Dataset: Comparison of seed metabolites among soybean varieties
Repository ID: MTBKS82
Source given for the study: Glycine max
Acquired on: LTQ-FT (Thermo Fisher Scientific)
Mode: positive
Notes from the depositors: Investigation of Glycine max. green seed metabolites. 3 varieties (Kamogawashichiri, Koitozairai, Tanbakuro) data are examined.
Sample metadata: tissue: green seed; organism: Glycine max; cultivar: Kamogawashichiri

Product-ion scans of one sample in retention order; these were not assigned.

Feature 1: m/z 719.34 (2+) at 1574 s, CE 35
masses = [270.86, 426.97, 432.37, 455.65, 459.37, 564.12, 629.69, 659.07, 663.51, 701.23, 829.17, 954.20, 975.06, 1107.26];
heights = [16, 14, 22, 14, 13, 13, 24, 18, 12, 11, 16, 14, 100, 38];

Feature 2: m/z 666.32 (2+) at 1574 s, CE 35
masses = [247.05, 373.03, 415.08, 423.89, 502.83, 512.00, 565.32, 583.19, 593.01, 829.15, 847.16, 939.28, 1023.13, 1085.02];
heights = [19, 16, 30, 16, 35, 20, 18, 15, 92, 21, 78, 100, 38, 81];

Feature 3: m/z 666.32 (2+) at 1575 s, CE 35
masses = [246.93, 373.04, 415.21, 502.86, 565.31, 583.09, 593.06, 812.93, 828.96, 847.02, 939.20, 940.17, 1023.28, 1085.16];
heights = [12, 8, 21, 26, 20, 16, 100, 11, 10, 42, 55, 16, 31, 31];

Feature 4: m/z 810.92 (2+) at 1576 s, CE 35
masses = [666.11, 679.79, 680.53, 722.69, 727.73, 736.73, 737.61, 788.22, 789.12, 793.57, 1065.53, 1164.61, 1165.56, 1221.71];
heights = [15, 30, 40, 15, 8, 100, 16, 16, 5, 7, 8, 18, 10, 9];

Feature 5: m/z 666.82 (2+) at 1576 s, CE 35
masses = [406.22, 415.11, 502.94, 503.71, 511.86, 565.30, 593.13, 847.13, 938.56, 939.17, 940.29, 1022.97, 1024.05, 1085.07];
heights = [12, 13, 33, 13, 14, 14, 100, 50, 12, 53, 23, 34, 14, 39];

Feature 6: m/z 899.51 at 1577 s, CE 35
masses = [393.50, 405.50, 423.48, 441.37, 459.32, 555.44, 573.14, 581.47, 599.29, 615.81, 695.22, 713.34, 731.40, 748.90];
heights = [8, 28, 90, 39, 8, 48, 94, 68, 100, 7, 10, 24, 69, 27];

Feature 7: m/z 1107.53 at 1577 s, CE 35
masses = [588.05, 605.06, 718.44, 719.31, 818.27, 904.15, 930.17, 932.46, 958.33, 959.36, 976.21, 977.48, 1049.73, 1089.42];
heights = [6, 9, 7, 8, 9, 6, 10, 9, 100, 23, 29, 12, 6, 25];

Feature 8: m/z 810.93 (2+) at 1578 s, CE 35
masses = [666.21, 680.10, 681.12, 722.68, 727.72, 736.40, 737.11, 787.99, 788.63, 793.34, 1065.60, 1164.58, 1165.57, 1221.61];
heights = [27, 89, 19, 19, 9, 87, 100, 18, 22, 10, 15, 32, 16, 11];

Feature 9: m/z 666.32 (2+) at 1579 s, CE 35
masses = [247.08, 414.97, 479.03, 502.75, 565.19, 583.29, 584.80, 593.24, 813.23, 829.14, 847.18, 939.30, 1023.24, 1085.05];
heights = [15, 30, 13, 12, 33, 36, 20, 100, 22, 20, 76, 86, 31, 69];

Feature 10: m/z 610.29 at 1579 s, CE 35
masses = [195.12, 236.31, 365.30, 367.82, 368.50, 397.27, 398.32, 434.23, 436.24, 448.31, 449.28, 450.23, 577.34, 578.35];
heights = [17, 9, 12, 4, 7, 100, 24, 4, 12, 100, 24, 4, 23, 10];

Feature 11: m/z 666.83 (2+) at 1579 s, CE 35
masses = [424.02, 470.00, 503.06, 511.95, 512.64, 584.77, 593.13, 593.92, 847.25, 939.13, 940.04, 1023.16, 1084.88, 1085.88];
heights = [19, 22, 73, 32, 17, 32, 100, 32, 54, 78, 16, 22, 66, 25];

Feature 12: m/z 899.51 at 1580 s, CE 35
masses = [349.69, 423.48, 441.37, 573.02, 573.71, 581.40, 599.25, 731.16, 748.97, 751.58, 753.52, 767.19, 795.27, 862.70];
heights = [25, 100, 56, 36, 21, 97, 41, 75, 72, 35, 32, 20, 25, 17];

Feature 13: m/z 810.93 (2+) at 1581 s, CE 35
masses = [665.86, 666.60, 680.12, 680.97, 722.65, 727.80, 736.65, 737.61, 788.13, 793.25, 1065.53, 1164.63, 1165.71, 1221.68];
heights = [14, 13, 61, 10, 11, 6, 100, 21, 18, 7, 8, 22, 12, 12];

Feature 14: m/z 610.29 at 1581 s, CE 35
masses = [195.14, 236.25, 365.28, 366.38, 368.33, 396.49, 397.33, 398.27, 436.29, 448.26, 449.28, 450.37, 577.35, 578.34];
heights = [16, 8, 13, 6, 11, 9, 99, 24, 13, 100, 27, 5, 22, 8];

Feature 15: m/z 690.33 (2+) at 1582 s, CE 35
masses = [259.36, 268.11, 473.22, 490.26, 507.58, 543.31, 567.25, 589.27, 606.55, 608.61, 670.40, 672.45, 673.43, 959.34];
heights = [25, 28, 26, 26, 29, 24, 26, 25, 25, 43, 26, 94, 28, 100];

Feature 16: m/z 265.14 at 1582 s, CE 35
masses = [247.07];
heights = [100];

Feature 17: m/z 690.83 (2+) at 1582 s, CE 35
masses = [420.79, 517.29, 518.95, 536.32, 566.78, 673.43, 759.22, 813.22, 879.62, 958.79, 1019.59, 1071.82, 1091.01, 1092.63];
heights = [41, 34, 95, 52, 26, 53, 39, 100, 36, 97, 27, 25, 37, 32];

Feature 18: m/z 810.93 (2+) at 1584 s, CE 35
masses = [665.80, 666.52, 680.14, 681.11, 722.68, 736.38, 736.98, 737.66, 788.20, 793.60, 1065.57, 1164.56, 1165.69, 1222.71];
heights = [23, 22, 100, 19, 28, 88, 81, 44, 34, 13, 19, 34, 18, 11];

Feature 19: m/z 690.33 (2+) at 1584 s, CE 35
masses = [423.16, 425.42, 617.55, 621.41, 625.39, 633.68, 648.56, 657.20, 765.69, 813.02, 895.01, 959.19, 1091.07, 1091.78];
heights = [50, 32, 32, 53, 35, 36, 53, 31, 33, 100, 34, 38, 65, 46];

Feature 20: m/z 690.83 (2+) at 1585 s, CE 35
masses = [265.17, 492.53, 493.22, 521.42, 617.29, 621.20, 648.83, 657.25, 672.25, 812.98, 878.17, 959.04, 1071.27, 1090.76];
heights = [23, 24, 23, 25, 27, 29, 28, 23, 43, 85, 25, 100, 57, 26];

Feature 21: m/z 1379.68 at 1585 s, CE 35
masses = [421.31, 439.43, 457.45, 579.53, 585.44, 594.76, 597.54, 615.23, 631.25, 895.34, 1232.99, 1268.79, 1298.33, 1305.98];
heights = [46, 100, 17, 10, 14, 17, 46, 51, 24, 38, 63, 22, 36, 44];

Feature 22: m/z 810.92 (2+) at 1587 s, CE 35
masses = [665.87, 666.70, 679.86, 680.55, 722.45, 723.17, 736.64, 737.62, 788.05, 793.37, 1065.54, 1164.63, 1165.59, 1221.66];
heights = [12, 9, 35, 31, 9, 8, 100, 23, 12, 8, 10, 22, 12, 10];

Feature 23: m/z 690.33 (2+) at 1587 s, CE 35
masses = [229.19, 439.40, 440.43, 535.98, 617.18, 632.83, 813.27, 814.38, 850.98, 876.43, 882.93, 894.83, 959.15, 960.17];
heights = [11, 13, 12, 12, 36, 20, 100, 15, 15, 21, 18, 62, 90, 27];

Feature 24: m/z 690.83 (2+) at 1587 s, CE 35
masses = [229.07, 241.22, 282.66, 403.22, 527.39, 615.99, 617.14, 633.21, 813.11, 814.33, 894.85, 959.12, 960.23, 1070.89];
heights = [16, 12, 14, 15, 17, 15, 49, 14, 52, 35, 27, 100, 32, 18];

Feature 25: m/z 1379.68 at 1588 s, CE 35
masses = [393.41, 439.28, 457.08, 613.34, 615.07, 743.34, 793.24, 895.00, 1196.91, 1214.36, 1216.21, 1298.36, 1299.61, 1345.49];
heights = [24, 45, 22, 44, 43, 24, 36, 24, 36, 39, 29, 29, 26, 100];

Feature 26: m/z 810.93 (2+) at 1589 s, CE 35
masses = [666.16, 679.89, 680.57, 722.75, 736.69, 737.66, 788.14, 793.71, 994.51, 1065.59, 1164.68, 1165.64, 1221.60, 1222.58];
heights = [15, 32, 30, 15, 100, 18, 18, 6, 5, 8, 21, 9, 7, 6];

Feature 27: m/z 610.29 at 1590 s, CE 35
masses = [174.20, 195.19, 236.21, 365.26, 366.41, 368.23, 395.32, 397.27, 398.38, 436.16, 448.31, 449.28, 577.32, 578.42];
heights = [3, 14, 9, 11, 5, 12, 4, 100, 22, 12, 100, 27, 25, 8];

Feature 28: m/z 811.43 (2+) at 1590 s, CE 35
masses = [666.06, 667.11, 680.10, 681.16, 722.61, 727.71, 728.55, 736.65, 737.62, 788.11, 793.64, 1164.67, 1165.59, 1221.69];
heights = [15, 5, 42, 10, 11, 6, 5, 100, 23, 18, 9, 13, 10, 6];

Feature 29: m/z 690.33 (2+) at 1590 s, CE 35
masses = [289.10, 420.90, 439.20, 457.32, 559.63, 632.99, 670.47, 813.27, 877.39, 895.22, 959.09, 960.17, 1070.71, 1071.33];
heights = [15, 9, 11, 9, 8, 8, 9, 100, 12, 19, 61, 20, 16, 9];

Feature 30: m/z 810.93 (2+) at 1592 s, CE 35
masses = [666.11, 680.17, 681.10, 722.80, 727.76, 736.60, 737.58, 788.11, 788.93, 793.63, 1065.56, 1164.66, 1165.70, 1221.71];
heights = [15, 57, 9, 17, 7, 100, 23, 14, 6, 7, 6, 14, 11, 10];

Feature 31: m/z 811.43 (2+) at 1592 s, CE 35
masses = [666.15, 679.84, 680.58, 722.41, 736.43, 737.08, 738.06, 788.21, 789.05, 793.68, 1065.52, 1164.63, 1165.62, 1221.70];
heights = [32, 58, 60, 14, 86, 100, 12, 28, 13, 17, 13, 40, 24, 14];

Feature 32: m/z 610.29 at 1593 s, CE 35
masses = [195.10, 236.17, 365.29, 366.26, 368.21, 397.25, 398.30, 436.20, 448.32, 449.27, 450.36, 577.37, 578.33, 592.49];
heights = [16, 9, 13, 7, 13, 100, 22, 12, 89, 25, 4, 24, 7, 4];

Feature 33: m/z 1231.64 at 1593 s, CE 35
masses = [405.27, 423.47, 567.02, 581.46, 585.04, 599.22, 617.09, 725.16, 743.09, 761.07, 779.20, 922.70, 923.36, 1085.27];
heights = [27, 71, 17, 76, 17, 27, 35, 57, 30, 47, 15, 23, 52, 100];

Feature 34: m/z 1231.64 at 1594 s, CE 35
masses = [405.40, 423.36, 566.96, 581.55, 585.11, 599.20, 617.33, 725.12, 742.89, 747.08, 760.86, 779.01, 923.15, 1085.28];
heights = [31, 74, 24, 57, 14, 29, 34, 55, 39, 19, 42, 22, 99, 100];

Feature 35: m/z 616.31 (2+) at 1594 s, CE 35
masses = [275.24, 284.22, 372.04, 453.09, 454.15, 462.12, 535.00, 543.05, 729.19, 747.22, 760.90, 779.22, 923.10, 924.24];
heights = [10, 14, 22, 22, 19, 100, 32, 50, 8, 25, 10, 10, 53, 7];

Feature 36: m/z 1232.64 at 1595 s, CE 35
masses = [423.41, 566.97, 581.33, 582.35, 599.13, 617.17, 725.11, 726.24, 742.81, 761.11, 779.07, 923.08, 1085.23, 1086.16];
heights = [83, 34, 68, 16, 25, 32, 52, 17, 30, 37, 19, 71, 100, 34];

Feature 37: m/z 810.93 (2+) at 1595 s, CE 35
masses = [665.91, 666.66, 680.16, 680.98, 722.68, 736.66, 737.51, 788.15, 793.25, 994.40, 1065.58, 1164.59, 1165.59, 1221.68];
heights = [9, 10, 63, 8, 18, 100, 21, 18, 9, 7, 9, 20, 11, 9];

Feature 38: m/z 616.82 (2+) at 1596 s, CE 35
masses = [275.24, 284.26, 365.03, 372.19, 453.12, 453.98, 462.22, 535.06, 543.02, 543.68, 747.11, 760.94, 923.12, 924.11];
heights = [11, 13, 9, 23, 30, 11, 100, 53, 52, 14, 27, 10, 43, 12];

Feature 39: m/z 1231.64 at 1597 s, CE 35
masses = [405.51, 423.35, 566.95, 581.52, 599.32, 617.16, 725.26, 742.98, 747.12, 760.92, 779.11, 923.10, 1069.28, 1085.20];
heights = [25, 64, 20, 56, 23, 28, 31, 27, 14, 40, 12, 82, 13, 100];

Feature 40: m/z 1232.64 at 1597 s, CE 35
masses = [405.45, 423.46, 567.02, 581.36, 599.26, 617.21, 725.11, 742.96, 760.92, 779.20, 923.10, 924.18, 1085.12, 1086.28];
heights = [16, 60, 28, 62, 20, 29, 49, 36, 53, 24, 80, 19, 100, 25];

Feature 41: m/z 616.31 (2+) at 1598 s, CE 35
masses = [275.29, 284.14, 372.09, 381.24, 453.02, 453.96, 462.12, 487.23, 535.03, 543.03, 543.81, 585.04, 747.28, 923.08];
heights = [13, 14, 29, 8, 32, 9, 100, 9, 31, 43, 7, 11, 25, 53];

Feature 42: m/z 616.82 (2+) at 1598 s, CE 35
masses = [275.14, 284.11, 372.15, 381.20, 447.03, 453.20, 454.22, 462.21, 535.21, 543.23, 747.16, 761.12, 923.12, 924.21];
heights = [7, 9, 20, 7, 7, 32, 10, 100, 36, 68, 17, 10, 35, 16];

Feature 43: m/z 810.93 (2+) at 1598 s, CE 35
masses = [665.96, 666.66, 680.11, 681.18, 722.70, 736.64, 737.60, 788.12, 793.22, 1065.61, 1164.56, 1165.60, 1221.68, 1222.66];
heights = [8, 9, 50, 12, 15, 100, 23, 13, 8, 8, 20, 11, 12, 8];

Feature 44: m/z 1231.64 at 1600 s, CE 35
masses = [423.45, 566.73, 581.43, 584.97, 599.12, 617.43, 724.85, 725.46, 743.10, 760.51, 779.11, 922.45, 923.30, 1085.34];
heights = [80, 41, 77, 28, 42, 35, 31, 23, 29, 34, 27, 28, 62, 100];

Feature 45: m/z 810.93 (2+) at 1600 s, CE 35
masses = [666.07, 679.83, 680.55, 722.42, 723.14, 736.69, 737.56, 788.19, 793.87, 1065.48, 1164.59, 1165.60, 1221.61, 1222.63];
heights = [15, 32, 31, 11, 10, 100, 27, 16, 5, 10, 16, 9, 9, 8];

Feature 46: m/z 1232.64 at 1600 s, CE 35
masses = [423.44, 424.49, 567.11, 581.04, 581.65, 599.60, 617.10, 725.10, 726.15, 743.17, 760.92, 923.15, 924.22, 1085.17];
heights = [68, 23, 25, 25, 32, 22, 23, 42, 18, 35, 39, 80, 23, 100];

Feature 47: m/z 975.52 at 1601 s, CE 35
masses = [381.37, 421.41, 437.55, 439.41, 457.32, 579.41, 597.14, 615.16, 616.39, 632.50, 633.22, 650.96, 813.10, 930.36];
heights = [6, 29, 4, 59, 61, 11, 24, 100, 12, 4, 28, 10, 15, 7];

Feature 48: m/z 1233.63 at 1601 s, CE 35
masses = [421.37, 423.49, 439.35, 581.40, 582.37, 599.34, 617.05, 725.15, 726.19, 761.05, 923.14, 924.16, 1085.13, 1086.25];
heights = [20, 45, 22, 56, 25, 21, 28, 48, 30, 26, 64, 27, 100, 38];

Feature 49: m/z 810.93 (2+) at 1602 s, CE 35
masses = [666.22, 680.12, 680.95, 722.52, 723.14, 727.92, 736.34, 737.11, 788.15, 1065.50, 1164.68, 1165.64, 1221.68, 1222.64];
heights = [28, 91, 17, 17, 11, 11, 84, 100, 24, 11, 33, 15, 13, 10];

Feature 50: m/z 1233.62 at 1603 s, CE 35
masses = [421.41, 423.34, 424.42, 457.42, 599.29, 615.28, 617.28, 725.22, 747.28, 760.81, 923.08, 924.05, 1085.10, 1086.19];
heights = [16, 32, 16, 22, 31, 23, 19, 17, 18, 23, 47, 35, 100, 31];

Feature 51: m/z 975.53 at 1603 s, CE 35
masses = [351.19, 381.39, 403.33, 421.41, 439.34, 457.28, 458.33, 500.96, 579.36, 597.28, 614.33, 615.41, 632.98, 813.28];
heights = [9, 5, 7, 40, 45, 68, 6, 6, 18, 28, 7, 100, 46, 19];

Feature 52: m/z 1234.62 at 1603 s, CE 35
masses = [421.39, 422.64, 439.10, 457.35, 567.26, 597.35, 615.35, 633.16, 726.22, 813.17, 814.20, 924.42, 945.42, 1085.84];
heights = [29, 26, 41, 41, 26, 31, 100, 52, 29, 52, 33, 41, 32, 94];

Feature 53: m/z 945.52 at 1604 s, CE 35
masses = [403.54, 421.37, 439.38, 457.37, 553.30, 571.47, 579.46, 580.52, 581.53, 597.39, 598.46, 615.24, 729.29, 920.10];
heights = [15, 100, 89, 36, 24, 17, 39, 13, 15, 82, 15, 57, 15, 13];

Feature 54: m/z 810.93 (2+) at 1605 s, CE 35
masses = [666.15, 679.98, 680.67, 722.45, 723.16, 736.62, 737.60, 787.90, 788.70, 793.31, 1065.64, 1164.64, 1165.65, 1221.71];
heights = [15, 37, 32, 9, 8, 100, 17, 12, 11, 9, 8, 22, 9, 11];

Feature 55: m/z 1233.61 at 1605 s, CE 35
masses = [366.74, 405.13, 421.32, 423.52, 581.41, 582.42, 597.52, 615.69, 726.16, 812.75, 923.16, 923.93, 1085.16, 1086.18];
heights = [24, 25, 32, 31, 28, 27, 48, 35, 29, 22, 100, 27, 60, 26];

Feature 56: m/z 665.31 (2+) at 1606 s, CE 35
masses = [247.03, 414.32, 455.33, 469.41, 501.83, 581.23, 592.07, 775.23, 845.03, 937.21, 938.34, 1021.20, 1082.84, 1083.80];
heights = [10, 10, 10, 12, 16, 11, 34, 10, 26, 100, 11, 60, 41, 13];

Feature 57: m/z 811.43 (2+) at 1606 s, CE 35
masses = [666.16, 680.13, 681.13, 722.45, 723.11, 736.67, 737.60, 788.15, 793.29, 1065.56, 1164.64, 1165.62, 1221.66, 1222.63];
heights = [17, 58, 12, 11, 10, 100, 24, 19, 9, 9, 18, 12, 10, 6];

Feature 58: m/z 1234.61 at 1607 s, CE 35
masses = [421.49, 440.23, 457.43, 579.51, 597.49, 615.39, 633.20, 812.67, 813.33, 877.18, 895.24, 945.16, 992.52, 1085.80];
heights = [100, 45, 71, 53, 67, 71, 57, 51, 75, 45, 45, 52, 56, 76];

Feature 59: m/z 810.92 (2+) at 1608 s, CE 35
masses = [666.16, 679.86, 680.48, 681.17, 722.61, 727.62, 736.66, 737.44, 788.29, 793.17, 1065.59, 1164.58, 1165.63, 1221.77];
heights = [18, 39, 27, 12, 14, 7, 100, 14, 14, 8, 9, 18, 11, 7];

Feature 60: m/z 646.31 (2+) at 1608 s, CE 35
masses = [206.27, 270.92, 331.02, 443.00, 473.36, 474.43, 523.64, 587.31, 626.23, 628.54, 793.60, 829.25, 830.24, 961.22];
heights = [9, 4, 13, 5, 6, 7, 6, 5, 10, 12, 8, 100, 10, 55];

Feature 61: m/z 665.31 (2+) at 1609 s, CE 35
masses = [229.00, 247.12, 414.14, 496.46, 563.36, 580.67, 592.11, 599.22, 619.78, 845.26, 936.97, 1021.05, 1082.60, 1083.33];
heights = [18, 20, 22, 20, 15, 16, 57, 22, 16, 36, 100, 79, 33, 26];

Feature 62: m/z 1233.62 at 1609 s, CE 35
masses = [421.48, 439.56, 457.31, 584.54, 597.33, 599.57, 615.40, 633.16, 761.25, 762.13, 813.37, 923.17, 1085.45, 1086.33];
heights = [59, 38, 59, 21, 25, 38, 100, 35, 26, 23, 27, 21, 55, 21];

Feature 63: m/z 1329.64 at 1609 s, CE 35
masses = [419.50, 437.02, 581.38, 595.51, 775.25, 792.94, 811.55, 859.37, 991.51, 1021.50, 1083.32, 1164.87, 1183.08, 1254.65];
heights = [88, 49, 19, 21, 50, 47, 24, 23, 46, 50, 29, 33, 100, 42];

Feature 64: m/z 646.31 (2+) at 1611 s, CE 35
masses = [210.81, 330.64, 331.38, 523.81, 588.01, 609.47, 613.51, 615.24, 626.89, 627.83, 823.97, 829.23, 960.57, 961.19];
heights = [4, 21, 9, 3, 6, 6, 3, 3, 6, 5, 3, 100, 8, 58];

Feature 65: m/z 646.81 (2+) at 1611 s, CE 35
masses = [211.17, 270.79, 331.07, 628.33, 829.17, 830.17, 961.19, 962.35];
heights = [4, 8, 15, 3, 100, 12, 43, 8];

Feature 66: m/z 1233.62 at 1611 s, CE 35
masses = [381.31, 421.50, 439.07, 457.28, 553.18, 597.44, 615.25, 616.65, 761.59, 812.93, 945.13, 1085.56, 1151.85, 1200.37];
heights = [33, 42, 31, 42, 26, 100, 73, 23, 22, 33, 48, 25, 28, 28];

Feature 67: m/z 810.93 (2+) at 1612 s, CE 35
masses = [666.16, 680.09, 681.10, 722.70, 728.06, 736.63, 737.56, 788.22, 793.13, 1065.61, 1164.65, 1165.61, 1221.64, 1222.68];
heights = [11, 55, 13, 16, 5, 100, 22, 17, 9, 7, 16, 11, 7, 7];

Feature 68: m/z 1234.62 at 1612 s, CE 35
masses = [421.28, 439.33, 440.31, 457.04, 579.48, 597.46, 598.59, 615.41, 616.39, 765.24, 795.28, 813.27, 945.26, 975.02];
heights = [45, 82, 34, 56, 36, 21, 26, 100, 55, 25, 22, 94, 49, 22];

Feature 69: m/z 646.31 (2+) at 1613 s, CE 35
masses = [270.77, 330.85, 433.49, 474.81, 535.36, 591.33, 609.50, 626.83, 628.52, 770.93, 829.18, 830.32, 960.48, 961.19];
heights = [5, 10, 2, 4, 2, 4, 3, 4, 5, 12, 100, 4, 6, 49];

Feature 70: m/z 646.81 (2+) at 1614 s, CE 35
masses = [270.74, 330.54, 331.21, 629.43, 631.09, 711.53, 829.20, 830.21, 961.13, 962.21];
heights = [7, 10, 6, 4, 3, 3, 100, 6, 51, 8];

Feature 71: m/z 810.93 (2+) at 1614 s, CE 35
masses = [666.12, 680.10, 680.93, 722.67, 727.81, 736.61, 737.59, 788.17, 788.98, 793.52, 1065.51, 1164.69, 1165.60, 1221.57];
heights = [17, 57, 10, 16, 8, 100, 25, 14, 7, 14, 10, 23, 12, 8];

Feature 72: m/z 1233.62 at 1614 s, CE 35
masses = [423.51, 452.56, 457.34, 597.39, 615.22, 654.48, 690.04, 747.46, 813.36, 892.74, 945.38, 1085.44, 1089.88, 1101.81];
heights = [30, 37, 42, 86, 100, 33, 59, 37, 33, 29, 64, 65, 37, 33];

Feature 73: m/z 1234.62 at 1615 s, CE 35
masses = [381.54, 439.25, 457.54, 487.58, 597.53, 610.91, 615.16, 633.28, 813.11, 945.38, 946.27, 1069.46, 1072.17, 1102.59];
heights = [30, 83, 61, 13, 51, 19, 100, 28, 30, 75, 56, 19, 12, 13];

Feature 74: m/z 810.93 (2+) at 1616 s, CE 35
masses = [665.86, 666.59, 679.88, 680.57, 722.46, 723.07, 736.69, 737.60, 788.10, 793.37, 1065.58, 1164.60, 1165.55, 1221.65];
heights = [10, 12, 32, 32, 9, 9, 100, 19, 14, 7, 8, 18, 12, 8];

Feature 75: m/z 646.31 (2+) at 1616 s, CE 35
masses = [211.06, 331.45, 347.17, 391.09, 547.42, 601.31, 626.52, 631.44, 635.15, 745.38, 829.14, 932.99, 961.39, 1012.88];
heights = [8, 18, 11, 10, 16, 10, 28, 18, 16, 20, 84, 9, 100, 17];

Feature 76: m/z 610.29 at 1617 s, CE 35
masses = [195.12, 236.30, 365.29, 366.28, 368.26, 396.41, 397.32, 398.37, 434.29, 436.34, 448.24, 449.22, 577.36, 578.46];
heights = [19, 8, 13, 5, 10, 6, 100, 25, 4, 14, 100, 24, 24, 9];

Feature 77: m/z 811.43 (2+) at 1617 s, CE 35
masses = [665.95, 666.60, 680.12, 681.07, 722.62, 728.05, 736.65, 737.65, 788.14, 793.39, 1065.56, 1164.63, 1165.73, 1221.79];
heights = [12, 8, 58, 9, 14, 5, 100, 13, 19, 7, 5, 19, 8, 8];

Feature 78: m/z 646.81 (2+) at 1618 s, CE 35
masses = [270.85, 433.47, 473.27, 501.71, 516.90, 534.38, 603.62, 613.19, 615.07, 670.57, 829.21, 830.40, 942.39, 961.19];
heights = [8, 15, 7, 7, 9, 11, 9, 7, 8, 8, 100, 38, 14, 29];

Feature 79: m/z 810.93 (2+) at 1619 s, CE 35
masses = [666.15, 679.91, 680.55, 722.68, 727.69, 736.42, 737.13, 788.01, 788.75, 793.63, 1065.58, 1164.63, 1165.67, 1221.70];
heights = [31, 56, 50, 25, 14, 100, 90, 18, 13, 15, 14, 33, 21, 18];

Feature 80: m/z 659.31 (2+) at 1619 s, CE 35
masses = [309.09, 399.07, 408.32, 462.17, 487.07, 496.16, 504.89, 549.24, 586.04, 586.79, 815.04, 833.30, 923.22, 1009.09];
heights = [5, 9, 24, 13, 14, 40, 9, 10, 100, 13, 11, 26, 16, 40];

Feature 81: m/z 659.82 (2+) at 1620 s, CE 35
masses = [399.10, 408.24, 462.04, 487.15, 489.96, 496.16, 505.13, 549.45, 586.23, 815.09, 833.20, 923.15, 1009.27, 1010.34];
heights = [8, 22, 7, 5, 5, 42, 11, 5, 100, 5, 28, 9, 22, 9];

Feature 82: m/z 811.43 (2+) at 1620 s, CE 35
masses = [665.88, 666.65, 680.17, 681.12, 722.66, 736.62, 737.64, 788.14, 793.69, 1065.53, 1164.59, 1165.64, 1221.55, 1222.60];
heights = [8, 11, 49, 11, 13, 100, 19, 13, 6, 7, 19, 12, 7, 6];

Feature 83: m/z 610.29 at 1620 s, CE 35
masses = [195.10, 236.24, 365.37, 366.32, 368.19, 397.23, 398.32, 436.16, 448.32, 449.31, 450.29, 577.38, 578.35, 592.38];
heights = [17, 7, 11, 5, 10, 100, 25, 15, 87, 24, 4, 20, 7, 5];

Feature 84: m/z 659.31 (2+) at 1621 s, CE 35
masses = [399.48, 408.17, 490.13, 496.23, 505.06, 549.30, 585.11, 586.12, 747.18, 833.16, 834.39, 923.11, 1009.16, 1010.08];
heights = [13, 21, 9, 28, 10, 18, 6, 100, 9, 32, 10, 23, 29, 11];

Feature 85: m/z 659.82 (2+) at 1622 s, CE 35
masses = [399.19, 408.03, 462.02, 496.11, 505.03, 549.25, 577.79, 586.02, 586.66, 747.25, 833.16, 834.18, 923.18, 1009.12];
heights = [12, 18, 9, 41, 18, 8, 15, 100, 23, 11, 28, 10, 10, 24];

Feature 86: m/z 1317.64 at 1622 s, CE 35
masses = [423.40, 581.69, 585.32, 725.14, 742.92, 815.05, 833.19, 1009.20, 1153.96, 1154.78, 1171.32, 1239.89, 1244.19, 1286.18];
heights = [54, 26, 17, 49, 18, 22, 54, 100, 19, 20, 83, 17, 17, 17];

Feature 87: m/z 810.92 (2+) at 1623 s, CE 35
masses = [666.08, 680.16, 681.09, 722.43, 723.18, 736.41, 737.08, 788.18, 793.29, 1065.57, 1164.66, 1165.65, 1166.70, 1221.74];
heights = [30, 100, 20, 14, 14, 94, 96, 27, 9, 18, 35, 19, 10, 13];

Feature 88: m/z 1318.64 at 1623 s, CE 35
masses = [423.33, 566.92, 581.42, 585.11, 725.04, 742.93, 760.43, 761.16, 833.13, 1009.18, 1010.16, 1155.08, 1171.07, 1244.09];
heights = [24, 10, 19, 24, 19, 14, 9, 9, 17, 100, 13, 23, 43, 14];

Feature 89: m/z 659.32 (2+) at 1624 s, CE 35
masses = [399.10, 408.34, 462.15, 496.05, 504.98, 567.07, 586.11, 747.16, 815.34, 833.16, 834.35, 923.24, 1009.10, 1010.22];
heights = [7, 13, 17, 24, 20, 7, 100, 17, 12, 35, 9, 15, 19, 8];

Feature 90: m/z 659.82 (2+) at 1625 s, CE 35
masses = [406.99, 408.23, 453.06, 462.26, 496.12, 504.85, 567.35, 578.07, 586.10, 747.15, 748.15, 833.27, 923.02, 1009.04];
heights = [9, 11, 15, 10, 31, 18, 7, 13, 100, 21, 11, 20, 13, 31];

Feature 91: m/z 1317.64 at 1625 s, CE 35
masses = [441.07, 581.34, 584.93, 599.59, 725.14, 833.23, 976.38, 1008.61, 1009.44, 1136.42, 1153.18, 1155.03, 1171.04, 1281.47];
heights = [25, 35, 28, 19, 19, 20, 19, 70, 100, 29, 30, 29, 44, 19];
